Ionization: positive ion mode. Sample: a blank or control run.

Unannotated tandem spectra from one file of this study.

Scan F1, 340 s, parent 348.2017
[
* 348.202 [1000]
]

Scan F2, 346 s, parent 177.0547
[
* 177.055 [1000]
]

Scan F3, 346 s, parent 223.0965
[
* 223.096 [1000]
]

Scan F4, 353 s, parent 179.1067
[
* 179.107 [1000]
]

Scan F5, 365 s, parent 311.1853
[
* 311.185 [1000]
]

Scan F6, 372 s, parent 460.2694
[
* 460.269 [1000]
]

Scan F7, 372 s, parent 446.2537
[
* 446.254 [1000]
]

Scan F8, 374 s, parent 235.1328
[
* 235.133 [1000]
]

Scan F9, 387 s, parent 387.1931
[
* 387.193 [1000]
]

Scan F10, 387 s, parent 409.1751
[
* 409.175 [1000]
]

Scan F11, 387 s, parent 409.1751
[
* 409.175 [1000]
* 238.140 [17]
* 135.984 [17]
* 131.827 [15]
* 358.162 [15]
]

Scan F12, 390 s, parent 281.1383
[
* 281.138 [1000]
]

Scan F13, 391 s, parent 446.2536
[
* 446.254 [1000]
]

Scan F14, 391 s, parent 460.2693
[
* 460.269 [1000]
]

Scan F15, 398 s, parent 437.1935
[
* 437.194 [1000]
]

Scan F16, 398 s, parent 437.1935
[
* 437.193 [1000]
* 184.924 [16]
* 167.166 [16]
* 321.735 [15]
* 211.782 [14]
* 56.072 [13]
* 303.119 [13]
* 135.897 [12]
]

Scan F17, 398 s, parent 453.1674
[
* 453.167 [1000]
]

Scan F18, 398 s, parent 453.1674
[
* 453.167 [1000]
* 96.836 [227]
* 232.366 [114]
* 107.257 [97]
* 149.063 [94]
* 182.053 [91]
* 104.354 [91]
* 107.581 [86]
* 95.177 [86]
]

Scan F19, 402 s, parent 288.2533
[
* 288.253 [1000]
]

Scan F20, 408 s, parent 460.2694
[
* 460.269 [1000]
]

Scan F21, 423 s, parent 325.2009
[
* 325.201 [1000]
]

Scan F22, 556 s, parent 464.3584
[
* 464.359 [1000]
]

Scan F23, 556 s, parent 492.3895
[
* 492.389 [1000]
]

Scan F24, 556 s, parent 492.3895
[
* 492.388 [1000]
* 171.138 [689]
* 74.090 [296]
* 324.237 [258]
* 109.861 [246]
* 219.188 [243]
* 249.133 [234]
]

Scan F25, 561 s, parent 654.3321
[
* 654.332 [1000]
]

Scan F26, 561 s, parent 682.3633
[
* 682.363 [1000]
]

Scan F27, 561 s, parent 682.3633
[
* 682.358 [1000]
* 637.299 [947]
* 337.023 [812]
* 307.715 [657]
* 56.027 [642]
* 675.012 [605]
* 502.480 [590]
* 433.905 [519]
* 50.957 [469]
]

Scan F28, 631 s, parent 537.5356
[
* 537.536 [1000]
]

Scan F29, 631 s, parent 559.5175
[
* 559.517 [1000]
]

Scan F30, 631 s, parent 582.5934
[
* 582.593 [1000]
]
